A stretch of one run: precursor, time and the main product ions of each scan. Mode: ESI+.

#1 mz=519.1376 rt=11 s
(415.0344, 16); (359.0270, 12); (344.9758, 20); (335.6523, 11); (299.0610, 100); (281.0504, 11); (239.0951, 12); (167.0555, 33); (91.0575, 17); (73.0473, 9)

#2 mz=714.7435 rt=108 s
(413.6508, 9); (342.8615, 11); (307.1740, 8); (290.8480, 8); (274.8725, 100); (258.8990, 75); (258.0129, 7); (206.8854, 28); (190.9117, 32); (122.9245, 81)

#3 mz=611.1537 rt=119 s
(473.1070, 93); (455.0967, 37); (443.0966, 61); (425.0858, 82); (395.0748, 43); (317.0653, 32); (287.0547, 100); (275.0536, 34); (139.0387, 70); (127.0389, 61)

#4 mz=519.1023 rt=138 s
(415.0910, 66); (313.0586, 24); (299.0605, 42); (295.0484, 100); (277.0385, 22); (253.0378, 25); (237.0275, 20); (219.0175, 36); (177.0065, 21); (158.9962, 35)

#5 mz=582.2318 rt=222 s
(582.2291, 52); (178.0859, 100); (148.1118, 49)

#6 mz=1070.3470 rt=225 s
(314.1379, 66); (303.0493, 16); (297.1115, 100); (265.0853, 27)

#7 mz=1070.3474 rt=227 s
(314.1378, 30); (303.0476, 13); (297.1116, 100); (265.0850, 35)

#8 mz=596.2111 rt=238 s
(596.2112, 47); (434.1793, 6); (307.0793, 7); (288.0577, 29); (287.0544, 23); (272.1274, 63); (255.1008, 14); (163.0387, 100); (147.0437, 5); (85.0288, 7)

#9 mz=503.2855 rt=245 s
(503.2870, 11); (390.2013, 100); (362.2065, 21); (249.1228, 31); (220.0959, 6); (86.0968, 13)

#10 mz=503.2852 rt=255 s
(503.2848, 9); (390.2012, 100); (362.2065, 22); (333.1797, 5); (249.1226, 32); (220.0962, 6); (86.0968, 14)

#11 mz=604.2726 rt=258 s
(604.2733, 100); (587.2421, 4); (559.2106, 5); (457.1685, 32); (441.2092, 4); (429.1727, 5); (412.1440, 4); (317.1452, 21); (294.1052, 12); (148.1118, 30)

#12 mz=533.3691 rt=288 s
(533.3684, 100); (456.2859, 15); (207.0643, 16); (201.0542, 20); (177.0541, 25); (167.0707, 15); (151.0393, 11); (147.0439, 13); (114.1277, 11); (86.0967, 11)

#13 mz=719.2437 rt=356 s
(651.2242, 4); (453.3328, 5); (207.0648, 100); (177.0544, 29); (175.0391, 6); (173.0126, 5); (147.0438, 93); (83.0491, 4)

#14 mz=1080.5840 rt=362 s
(1080.5852, 35); (1018.5778, 9); (832.4932, 94); (814.4757, 18); (788.5018, 89); (770.4936, 100); (752.4810, 32); (352.1704, 15); (334.1608, 14); (130.0973, 31)

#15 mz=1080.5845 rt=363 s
(1080.5857, 49); (1036.6064, 8); (832.4931, 87); (814.4850, 18); (788.5036, 98); (770.4932, 100); (752.4823, 36); (352.1713, 8); (334.1606, 11); (130.0972, 27)

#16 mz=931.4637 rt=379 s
(931.4653, 33); (887.4714, 11); (725.3857, 100); (707.3749, 53); (681.3954, 27); (663.3836, 15); (621.3785, 8); (289.0534, 4)

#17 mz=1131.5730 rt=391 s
(309.0962, 12); (291.0856, 9); (171.0645, 4); (165.0540, 13); (147.0437, 100)

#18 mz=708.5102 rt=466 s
(663.4523, 64); (607.3901, 93); (551.3275, 100); (495.2650, 97); (439.2028, 13)

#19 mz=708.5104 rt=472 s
(663.4523, 60); (607.3900, 93); (551.3276, 100); (495.2651, 89); (439.2025, 12)

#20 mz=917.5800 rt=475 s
(917.5709, 56); (885.5499, 40); (639.2798, 100); (607.2539, 42); (606.2454, 18); (579.2605, 71); (565.2432, 33); (552.2759, 31); (551.2661, 31); (503.2432, 25)

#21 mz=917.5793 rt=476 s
(917.5712, 56); (885.5508, 41); (639.2802, 100); (607.2543, 48); (606.2465, 18); (579.2607, 71); (565.2430, 38); (552.2755, 33); (551.2659, 34); (503.2443, 24)

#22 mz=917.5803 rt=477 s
(917.5729, 48); (885.5502, 43); (639.2800, 100); (607.2543, 49); (606.2453, 18); (579.2609, 73); (565.2438, 36); (552.2751, 34); (551.2669, 32); (503.2425, 29)

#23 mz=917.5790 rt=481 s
(917.5718, 56); (885.5499, 43); (639.2808, 100); (607.2538, 43); (606.2455, 16); (579.2606, 68); (565.2438, 37); (552.2748, 29); (551.2657, 30); (503.2437, 23)

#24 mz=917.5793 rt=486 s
(917.5712, 49); (885.5509, 47); (639.2806, 100); (607.2538, 47); (606.2449, 18); (579.2602, 76); (565.2435, 40); (552.2742, 34); (551.2658, 33); (503.2434, 25)

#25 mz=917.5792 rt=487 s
(917.5726, 53); (885.5513, 43); (639.2809, 100); (607.2546, 50); (606.2466, 18); (579.2599, 76); (565.2438, 39); (552.2742, 33); (551.2664, 33); (503.2430, 22)

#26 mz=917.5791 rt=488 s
(917.5713, 53); (885.5510, 45); (639.2809, 100); (607.2539, 51); (606.2468, 19); (579.2604, 72); (565.2442, 36); (552.2748, 33); (551.2658, 38); (503.2440, 26)

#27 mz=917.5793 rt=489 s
(917.5715, 54); (885.5500, 45); (639.2803, 100); (607.2544, 52); (606.2455, 17); (579.2605, 73); (565.2436, 38); (552.2742, 33); (551.2660, 33); (503.2426, 23)

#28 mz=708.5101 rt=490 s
(663.4524, 60); (607.3900, 89); (551.3276, 100); (495.2652, 91); (439.2014, 12)

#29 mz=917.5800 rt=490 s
(917.5710, 47); (885.5500, 39); (639.2812, 100); (607.2546, 44); (606.2460, 17); (579.2601, 70); (565.2438, 34); (552.2739, 30); (551.2668, 30); (503.2432, 24)

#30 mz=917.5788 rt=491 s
(917.5711, 54); (885.5501, 43); (639.2809, 100); (607.2544, 45); (606.2459, 15); (579.2603, 71); (565.2439, 33); (552.2743, 32); (551.2670, 34); (503.2432, 26)

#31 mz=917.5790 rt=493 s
(917.5714, 56); (885.5511, 47); (639.2805, 100); (607.2543, 50); (606.2477, 18); (579.2603, 72); (565.2435, 35); (552.2747, 33); (551.2654, 37); (503.2438, 25)

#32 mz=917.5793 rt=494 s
(917.5717, 61); (885.5500, 50); (639.2812, 100); (607.2548, 52); (606.2460, 20); (579.2609, 79); (565.2434, 42); (552.2759, 35); (551.2663, 41); (503.2434, 30)

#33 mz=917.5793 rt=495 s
(917.5695, 54); (885.5504, 47); (639.2807, 100); (607.2545, 48); (579.2604, 75); (565.2435, 38); (552.2739, 35); (551.2662, 32); (521.2544, 16); (503.2436, 25)

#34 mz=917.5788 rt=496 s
(917.5697, 57); (885.5497, 40); (639.2806, 100); (607.2548, 44); (606.2466, 18); (579.2606, 70); (565.2438, 37); (552.2744, 32); (551.2662, 32); (503.2437, 22)

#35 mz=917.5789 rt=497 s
(917.5707, 55); (885.5505, 45); (639.2805, 100); (607.2541, 50); (606.2465, 19); (579.2604, 72); (565.2439, 39); (552.2749, 33); (551.2662, 35); (503.2439, 26)

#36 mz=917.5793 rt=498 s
(917.5699, 54); (885.5502, 41); (639.2806, 100); (607.2543, 43); (606.2463, 16); (579.2604, 72); (565.2441, 33); (552.2743, 31); (551.2668, 32); (503.2435, 23)

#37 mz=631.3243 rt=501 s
(631.3240, 100); (546.2338, 2); (540.2676, 1); (525.2452, 1); (518.2418, 3); (497.2150, 5); (483.1987, 1); (442.1729, 14); (400.1722, 1); (357.1932, 15)

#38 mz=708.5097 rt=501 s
(663.4526, 64); (607.3899, 95); (551.3277, 100); (495.2650, 95); (439.2026, 12)

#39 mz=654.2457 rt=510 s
(613.2156, 54); (595.2105, 11); (392.9995, 32); (387.2033, 17); (374.9876, 100); (356.9766, 13); (338.9678, 20); (314.9668, 11); (313.2724, 60); (184.1114, 14)

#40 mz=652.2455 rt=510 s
(611.2174, 52); (385.2029, 23); (372.9880, 100); (354.9773, 16); (336.9670, 22); (329.1772, 8); (313.2731, 96); (298.9519, 23); (262.9305, 15); (198.9689, 14)

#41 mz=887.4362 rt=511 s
(645.4128, 8); (609.2715, 7); (573.4863, 14); (469.1437, 36); (335.2547, 7); (333.1501, 100); (331.1345, 8); (313.2743, 10); (306.9666, 5); (186.9349, 4)

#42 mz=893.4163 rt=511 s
(893.4235, 16); (633.2023, 67); (615.1913, 100); (407.1887, 22); (372.9885, 33); (354.9773, 25); (336.9679, 8); (335.2577, 60); (333.1497, 86); (298.9509, 11)

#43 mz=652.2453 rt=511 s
(611.2173, 51); (385.2027, 20); (372.9876, 100); (354.9782, 13); (336.9669, 21); (313.2732, 94); (298.9509, 24); (262.9296, 13); (230.9947, 9); (198.9682, 11)

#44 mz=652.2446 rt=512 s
(611.2170, 63); (385.2031, 24); (372.9875, 93); (354.9772, 16); (336.9663, 20); (313.2730, 100); (312.9666, 10); (298.9513, 29); (262.9303, 14); (198.9685, 10)

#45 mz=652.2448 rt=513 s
(611.2163, 54); (385.2023, 29); (372.9881, 100); (354.9769, 17); (336.9677, 21); (313.2730, 97); (298.9511, 27); (280.9402, 10); (262.9310, 14); (198.9682, 12)

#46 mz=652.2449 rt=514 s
(611.2169, 54); (385.2029, 19); (372.9878, 91); (354.9779, 10); (336.9669, 20); (313.2729, 100); (298.9516, 22); (280.9411, 12); (262.9307, 16); (198.9684, 11)

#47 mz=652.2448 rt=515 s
(611.2167, 51); (385.2036, 28); (372.9878, 98); (354.9771, 14); (336.9678, 20); (313.2729, 100); (312.9664, 10); (298.9518, 19); (262.9284, 15); (198.9685, 11)

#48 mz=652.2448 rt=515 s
(611.2170, 50); (385.2029, 23); (372.9879, 79); (354.9777, 13); (336.9661, 19); (335.7455, 11); (313.2728, 100); (312.9672, 12); (298.9502, 24); (262.9302, 15)

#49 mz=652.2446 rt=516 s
(611.2174, 54); (385.2011, 22); (372.9877, 87); (354.9787, 16); (336.9670, 18); (335.7111, 17); (313.2730, 100); (298.9521, 23); (262.9299, 12); (198.9682, 10)

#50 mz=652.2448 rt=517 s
(611.2144, 47); (385.2024, 30); (372.9880, 100); (354.9785, 13); (336.9666, 15); (335.7112, 19); (313.2733, 96); (298.9534, 28); (262.9294, 12); (198.9688, 9)

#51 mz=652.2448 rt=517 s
(611.2196, 48); (385.2031, 25); (372.9877, 97); (336.9660, 21); (335.7216, 28); (335.6806, 11); (313.2728, 100); (312.9673, 11); (298.9522, 26); (262.9312, 13)

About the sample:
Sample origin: Ceanothus americanus
Acquired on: Orbitrap Fusion
Sample: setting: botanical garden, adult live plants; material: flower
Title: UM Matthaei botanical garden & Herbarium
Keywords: Plant peptides
Accession: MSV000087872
